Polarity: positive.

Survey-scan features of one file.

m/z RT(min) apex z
404.149 2.78 5.3e1 -
308.094 2.78 3.5e1 -
236.939 2.80 6.1e0 -
117.935 2.81 8.3e0 -
100.507 2.82 7.1e0 -
186.955 2.83 2.2e1 -
110.017 2.85 9.1e0 -
102.091 2.89 1.5e1 -
130.006 2.89 1.2e1 -
141.961 2.90 5.0e1 -
319.133 2.93 3.5e1 -
186.959 2.93 3.0e1 -
158.001 2.93 2.9e1 -
135.100 2.93 1.3e1 -
243.133 2.95 2.8e1 -
128.954 2.97 4.7e1 -
143.038 2.98 1.0e1 -
102.017 2.99 1.3e1 -
115.965 2.99 1.2e1 -
117.933 3.00 1.1e1 -
145.930 3.02 1.3e1 -
141.957 3.03 3.9e1 -
130.011 3.03 1.4e1 -
115.971 3.04 7.1e0 -
158.005 3.05 3.0e1 -
102.014 3.07 1.8e1 -
110.017 3.07 8.1e0 -
112.017 3.09 1.0e1 -
111.983 3.10 1.3e1 -
100.510 3.10 1.1e1 -
295.176 3.10 8.1e0 -
114.971 3.11 8.1e0 -
139.025 3.12 8.7e0 -
110.019 3.14 9.0e0 -
117.936 3.15 1.0e1 -
130.010 3.16 1.4e1 -
307.083 3.16 7.1e0 -
117.959 3.18 6.0e0 -
143.957 3.19 6.7e0 -
186.957 3.20 3.2e1 -
128.951 3.21 3.6e1 -
146.061 3.21 1.8e1 -
229.153 3.22 1.2e1 -
102.015 3.25 1.5e1 -
116.978 3.25 6.1e0 -
237.127 3.26 2.8e1 -
111.020 3.27 2.6e1 -
115.966 3.27 1.3e1 -
142.963 3.27 8.1e0 -
102.012 3.29 1.4e1 -
111.017 3.30 2.8e1 -
186.953 3.31 2.1e1 -
131.968 3.31 6.1e0 -
113.965 3.32 5.7e1 -
158.006 3.32 3.5e1 -
114.968 3.32 1.3e1 -
169.983 3.33 1.1e1 -
127.965 3.33 6.1e0 -
259.111 3.34 8.1e0 -
275.909 3.36 6.1e0 -
112.016 3.37 1.2e1 -
141.959 3.37 4.6e1 -
145.933 3.37 1.4e1 -
117.937 3.38 1.4e1 -
110.021 3.40 1.0e1 -
186.955 3.41 2.8e1 -
102.092 3.41 1.5e1 -
169.984 3.41 1.0e1 -
743.204 3.43 9.1e0 -
259.107 3.43 8.7e0 -
159.966 3.47 1.4e1 -
128.953 3.48 5.0e1 -
102.010 3.48 1.6e1 -
182.977 3.49 9.1e0 -
130.969 3.50 4.6e1 -
110.016 3.51 1.1e1 -
158.003 3.53 3.4e1 -
130.158 3.53 6.1e0 -
171.992 3.54 6.1e0 -
102.089 3.56 1.4e1 -
332.013 3.56 9.1e0 -
129.953 3.56 6.1e0 -
127.074 3.57 1.9e1 -
186.959 3.58 2.8e1 -
114.971 3.58 1.3e1 -
139.025 3.58 9.1e0 -
295.129 3.59 1.2e1 -
111.022 3.59 2.2e1 -
613.139 3.61 5.6e1 -
614.126 3.61 1.7e1 -
1214.192 3.62 3.1e1 1
634.565 3.62 1.6e1 -
579.131 3.63 4.7e1 -
115.966 3.63 7.1e0 -
438.193 3.64 5.7e1 -
437.166 3.64 6.1e0 -
171.992 3.64 8.1e0 -
177.056 3.65 5.2e1 -
139.991 3.65 9.2e0 -
436.172 3.66 3.1e1 -
